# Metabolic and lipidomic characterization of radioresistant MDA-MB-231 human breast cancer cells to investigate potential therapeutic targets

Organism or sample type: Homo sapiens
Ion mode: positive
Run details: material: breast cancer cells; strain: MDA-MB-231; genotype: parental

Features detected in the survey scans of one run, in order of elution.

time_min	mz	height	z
0.87	532.3	3.3e4	-
0.87	895.9	3.3e4	-
0.87	817.0	2.8e4	-
0.87	768.5	2.3e4	-
0.87	1032.0	1.8e4	-
0.87	831.6	1.8e4	-
0.87	756.6	1.8e4	-
0.87	1167.9	1.8e4	-
0.87	624.6	1.7e4	-
0.87	733.3	3.2e4	1
0.87	578.2	2.9e4	-
0.87	748.6	2.7e4	1
0.87	1041.9	2.3e4	-
0.87	770.5	2.0e4	-
0.87	832.5	2.0e4	-
0.87	616.7	2.9e4	-
0.87	718.6	2.8e4	-
0.87	783.6	2.2e4	-
0.87	823.1	2.2e4	-
0.87	811.8	2.0e4	-
0.88	733.9	3.5e4	-
0.88	576.6	2.6e4	-
0.88	895.2	2.5e4	-
0.88	608.2	2.4e4	-
0.88	1085.3	2.1e4	-
0.88	617.0	2.1e4	-
0.88	632.9	2.0e4	-
0.88	614.9	1.9e4	-
0.88	586.2	1.8e4	-
0.88	844.4	1.8e4	-
0.88	774.9	2.6e4	-
0.88	758.1	2.4e4	-
0.88	504.6	2.3e4	-
0.88	944.1	2.1e4	1
0.88	774.4	2.1e4	-
0.88	813.4	1.9e4	-
0.88	562.4	1.7e4	-
0.88	720.6	3.8e4	-
0.88	535.1	1.7e4	-
0.88	706.5	2.7e4	-
0.88	607.8	2.5e4	-
0.88	730.6	2.1e4	-
0.88	1039.3	2.0e4	-
0.88	578.7	3.4e4	-
0.88	984.9	2.3e4	-
0.88	1039.8	2.3e4	-
0.88	579.9	2.2e4	-
0.88	987.5	1.9e4	-
0.88	832.7	1.8e4	-
0.88	795.6	1.7e4	-
0.89	676.5	2.5e4	-
0.89	808.3	2.5e4	-
0.89	577.5	2.4e4	-
0.89	797.3	2.2e4	-
0.89	685.1	2.0e4	-
0.89	1014.2	3.0e4	-
0.89	816.5	2.5e4	-
0.89	831.9	2.0e4	-
0.89	1056.4	2.0e4	-
0.89	1042.2	1.8e4	-
0.89	773.8	1.8e4	-
0.89	579.3	2.9e4	-
0.89	796.3	2.4e4	-
0.89	719.8	2.0e4	-
0.89	768.7	1.8e4	-
0.89	897.2	1.8e4	-
0.89	1034.6	2.5e4	-
0.89	706.8	1.9e4	-
0.89	718.4	2.6e4	-
0.89	798.8	2.2e4	-
0.89	719.5	2.1e4	-
0.89	522.5	2.0e4	-
0.89	769.4	2.0e4	-
0.89	794.8	2.0e4	-
0.89	1043.1	1.9e4	-
0.89	773.3	1.8e4	-
0.89	812.6	1.8e4	-
0.90	820.4	3.2e4	-
0.90	747.6	2.5e4	-
0.90	704.5	2.3e4	-
0.90	793.3	1.8e4	-
0.90	784.3	3.1e4	-
0.90	1036.3	2.7e4	1
0.90	774.8	2.7e4	-
0.90	790.8	2.6e4	-
0.90	782.8	2.2e4	-
0.90	576.4	2.2e4	-
0.90	626.9	2.2e4	1
0.90	806.3	2.1e4	-
0.90	836.2	1.9e4	-
0.90	1040.4	1.9e4	-
0.90	670.8	1.7e4	-
0.90	585.1	2.7e4	-
0.90	1014.7	2.4e4	-
0.90	796.4	2.2e4	-
0.90	561.2	2.1e4	-
0.90	774.9	2.1e4	-
0.90	895.0	2.1e4	-
0.90	780.7	1.7e4	-
0.90	746.7	3.8e4	1
0.90	985.5	3.2e4	-
0.90	1008.8	2.8e4	-
0.90	720.0	2.4e4	-
0.90	718.7	2.3e4	-
0.90	769.4	2.2e4	-
0.90	811.6	2.0e4	-
0.90	823.4	2.0e4	-
0.90	1169.2	1.9e4	1
0.90	1042.6	1.7e4	-
0.90	607.5	1.7e4	-
0.90	730.5	1.7e4	-
0.90	783.5	2.5e4	-
0.90	797.6	2.1e4	-
0.90	1169.5	1.9e4	-
0.90	590.6	1.7e4	-
0.91	584.9	2.5e4	-
0.91	606.8	2.0e4	-
0.91	1054.5	1.9e4	-
0.91	810.6	2.8e4	-
0.91	825.1	2.4e4	-
0.91	685.0	2.3e4	-
0.91	816.0	2.2e4	-
0.91	794.6	2.2e4	-
0.91	600.5	1.9e4	-
0.91	762.5	3.5e4	-
0.91	820.5	3.2e4	-
0.91	1014.3	2.9e4	-
0.91	1036.2	2.8e4	-
0.91	768.6	2.5e4	-
0.91	579.8	2.3e4	-
0.91	822.4	2.2e4	-
0.91	600.6	2.0e4	-
0.91	798.5	1.9e4	-
0.91	671.5	1.8e4	-
0.91	565.1	1.8e4	-
0.91	579.2	2.9e4	-
0.91	721.7	2.5e4	-
0.91	776.5	2.1e4	-
0.91	1056.0	1.9e4	-
0.91	836.4	1.8e4	-
0.91	734.6	3.6e4	1
0.91	703.5	3.0e4	-
0.91	833.1	2.7e4	-
0.91	808.8	2.3e4	-
0.91	834.8	2.2e4	-
0.91	615.0	2.1e4	-
0.91	1042.5	2.1e4	-
0.91	1070.5	1.9e4	-
0.91	598.7	1.9e4	-
0.92	985.5	2.4e4	-
0.92	1045.8	1.9e4	-
0.92	670.9	1.8e4	-
0.92	1034.7	1.7e4	-
0.92	797.3	2.0e4	-
0.92	1038.5	1.9e4	-
0.92	817.2	3.2e4	-
0.92	744.4	2.3e4	-
0.92	834.3	2.3e4	-
0.92	1071.7	2.0e4	1
0.92	598.8	1.7e4	-
0.92	593.2	2.5e4	-
0.92	1055.2	1.7e4	-
0.92	508.9	1.7e4	-
0.93	532.2	3.4e4	1
0.93	808.6	3.2e4	-
0.93	793.6	2.7e4	-
0.93	537.2	2.0e4	-
0.93	831.5	1.8e4	-
0.93	754.5	1.7e4	-
0.93	563.7	3.2e4	-
0.93	762.5	3.2e4	-
0.93	600.9	2.1e4	-
0.93	624.2	2.0e4	-
0.93	777.1	1.9e4	-
0.93	772.6	1.8e4	-
0.93	1035.7	3.7e4	-
0.93	704.5	2.7e4	-
0.93	744.6	2.2e4	-
0.93	687.2	1.8e4	-
0.93	594.8	3.8e4	-
0.93	825.5	2.2e4	-
0.93	685.0	2.0e4	-
0.93	745.5	1.8e4	-
0.93	611.0	3.2e4	-
0.93	1043.8	1.7e4	1
0.94	834.7	2.6e4	-
0.94	706.1	2.1e4	-
0.94	824.1	1.9e4	-
0.94	774.7	1.8e4	-
0.94	735.5	1.8e4	-
0.94	766.4	1.7e4	-
0.94	578.6	3.4e4	-
0.94	811.2	2.8e4	-
0.94	748.7	1.8e4	-
0.94	508.6	2.7e4	1
0.94	609.8	2.7e4	-
0.94	1014.5	2.5e4	-
0.94	807.0	1.9e4	-
0.94	532.1	3.1e4	1
0.94	805.4	3.0e4	-
0.94	813.8	1.8e4	-
0.94	1008.3	1.7e4	-
0.94	734.8	2.8e4	-
0.94	795.6	2.3e4	-
0.94	592.8	2.0e4	-
0.95	768.7	2.2e4	-
0.95	813.5	2.1e4	-
0.95	895.4	2.7e4	-
0.95	720.9	2.3e4	-
0.95	600.6	1.9e4	-
0.95	793.2	1.8e4	-
0.95	768.8	1.7e4	-
0.95	774.5	2.7e4	-
0.95	585.1	2.6e4	-
0.95	611.9	2.3e4	-
0.95	1038.0	2.0e4	-
0.95	1155.5	1.9e4	-
0.95	987.4	1.7e4	-
0.95	820.5	3.3e4	1
0.95	796.8	2.9e4	-
0.95	815.3	2.5e4	-
0.95	1041.4	2.4e4	-
0.95	792.5	2.0e4	-
0.95	1088.8	1.9e4	-
0.95	763.2	1.9e4	-
0.96	816.8	3.5e4	-
0.96	768.4	2.4e4	1
0.96	1043.2	1.8e4	-
0.96	608.9	3.1e4	-
0.96	758.1	2.9e4	-
0.96	706.5	2.6e4	-
0.96	821.0	2.3e4	1
0.96	944.5	2.2e4	1
0.96	809.6	2.1e4	-
0.96	613.0	1.8e4	-
0.96	611.3	2.7e4	1
0.96	825.3	2.0e4	-
0.96	599.1	1.8e4	-
0.96	796.9	2.9e4	-
0.96	772.5	2.0e4	-
0.96	1032.3	2.0e4	-
0.96	1034.3	1.9e4	-
0.96	796.6	2.2e4	-
0.96	832.1	1.9e4	-
0.96	1015.0	1.9e4	-
0.97	800.1	3.6e4	-
0.97	733.7	2.9e4	-
0.97	1034.8	2.8e4	1
0.97	1034.5	2.6e4	1
0.97	822.9	2.4e4	-
0.97	1168.4	2.2e4	1
0.97	821.3	2.1e4	-
0.97	840.6	1.8e4	-
0.97	600.1	1.8e4	-
0.97	576.7	2.5e4	-
0.97	986.3	2.3e4	-
0.97	684.1	2.0e4	-
0.97	575.9	1.8e4	-
0.97	626.1	1.8e4	-
0.97	719.7	2.3e4	-
0.97	595.8	2.3e4	-
0.97	719.3	2.0e4	-
0.97	1039.5	1.9e4	-
0.97	615.1	1.8e4	-
0.97	783.6	2.4e4	-
0.97	1008.6	2.2e4	-
0.97	641.3	2.1e4	-
0.97	791.4	1.9e4	-
0.97	561.1	1.8e4	-
0.97	684.1	1.7e4	-
0.97	564.4	3.1e4	-
0.97	808.3	2.7e4	-
0.97	608.9	2.7e4	-
0.97	775.1	2.0e4	-
0.97	615.2	1.9e4	-
0.97	614.8	1.9e4	-
0.98	1038.6	1.7e4	-
0.98	610.5	3.5e4	-
0.98	814.8	2.5e4	-
0.98	703.5	2.3e4	-
0.98	1168.8	2.1e4	-
0.98	806.3	2.1e4	-
0.98	836.8	2.1e4	-
0.98	707.5	2.0e4	-
0.98	1033.3	1.9e4	-
0.98	782.3	2.6e4	-
0.98	1036.8	2.2e4	-
0.98	811.1	2.2e4	-
0.98	617.0	2.1e4	-
0.98	1015.4	1.9e4	-
0.98	596.2	1.9e4	-
0.98	1060.9	1.9e4	-
0.98	508.7	2.9e4	-
0.98	816.3	2.7e4	-
0.98	896.1	2.5e4	-
0.98	797.9	2.0e4	-
0.98	1027.5	1.9e4	1
0.98	614.7	1.9e4	-
0.98	812.4	1.9e4	-
0.98	821.5	2.4e4	-
0.98	791.0	2.4e4	-
0.98	792.4	2.0e4	-
0.98	611.9	1.9e4	-
0.98	794.8	1.9e4	-
0.99	810.6	2.6e4	-
0.99	704.6	2.4e4	-
0.99	798.8	2.4e4	-
0.99	796.3	2.0e4	-
0.99	823.7	1.9e4	-
0.99	480.6	1.9e4	-
0.99	1031.3	2.3e4	-
0.99	795.7	2.2e4	-
0.99	612.4	2.1e4	-
0.99	565.2	2.0e4	-
0.99	533.3	1.8e4	-
0.99	1109.5	1.7e4	-
0.99	794.4	2.7e4	-
0.99	748.5	2.2e4	1
0.99	769.4	2.0e4	-
0.99	598.9	1.8e4	-
0.99	1028.2	1.7e4	-
0.99	718.6	3.4e4	-
0.99	1037.3	2.5e4	-
0.99	735.5	2.3e4	-
0.99	835.4	1.9e4	-
0.99	600.9	1.8e4	-
0.99	606.3	1.8e4	-
0.99	594.9	3.7e4	-
0.99	1170.8	2.0e4	-
0.99	687.1	1.9e4	-
0.99	1019.5	1.7e4	-
1.00	721.2	2.4e4	-
1.00	1035.2	2.3e4	-
1.00	896.9	2.2e4	-
1.00	768.8	2.1e4	-
1.00	592.1	2.0e4	-
1.00	824.9	2.0e4	-
1.00	832.1	1.9e4	-
1.00	775.6	2.2e4	-
1.00	1169.1	1.9e4	-
1.00	1039.3	1.8e4	1
1.00	762.8	2.6e4	-
1.00	810.7	2.5e4	-
1.00	783.4	2.5e4	-
1.00	611.4	2.5e4	-
1.00	537.0	2.0e4	-
1.00	671.1	1.8e4	-
1.00	615.9	1.7e4	-
1.00	532.2	3.5e4	-
1.00	564.2	3.2e4	-
1.00	537.1	2.0e4	-
1.00	774.4	2.0e4	-
1.00	1168.5	1.9e4	-
1.00	826.7	1.8e4	1
1.00	733.6	3.7e4	-
1.00	504.5	2.9e4	-
1.00	985.0	2.4e4	-
1.00	1044.1	2.0e4	-
1.00	671.0	1.9e4	-
1.01	808.6	2.6e4	-
1.01	590.8	2.1e4	-
1.01	806.3	2.0e4	-
1.01	775.0	2.0e4	-
1.01	1070.9	1.9e4	-
1.01	772.6	1.9e4	-
1.01	586.1	1.8e4	-
1.01	567.2	1.8e4	-
1.01	687.5	1.9e4	-
1.01	824.1	1.8e4	-
1.01	776.1	1.7e4	-
1.01	718.4	2.5e4	-
1.01	986.2	2.4e4	1
1.01	763.5	2.1e4	-
1.01	1169.5	2.0e4	1
1.01	684.1	1.8e4	-
1.01	769.5	1.7e4	-
1.01	817.6	2.9e4	-
1.01	706.5	2.8e4	-
1.01	814.8	2.5e4	-
1.01	810.3	2.3e4	-
1.01	774.2	2.1e4	-
1.01	843.3	1.8e4	-
1.01	688.2	1.7e4	-
1.01	804.5	3.4e4	-
1.01	1035.7	2.9e4	-
1.01	594.1	2.5e4	-
1.01	579.2	2.2e4	-
1.01	592.7	2.2e4	-
1.01	523.0	2.0e4	-
1.01	600.5	2.0e4	-
1.01	754.5	1.9e4	-
1.01	897.3	1.8e4	-
1.01	826.1	1.7e4	-
1.01	777.1	1.7e4	-
1.02	789.7	3.7e4	-
1.02	797.2	2.0e4	-
1.02	747.6	1.9e4	-
1.02	562.3	1.9e4	-
1.02	1064.5	1.7e4	1
1.02	820.3	3.6e4	-
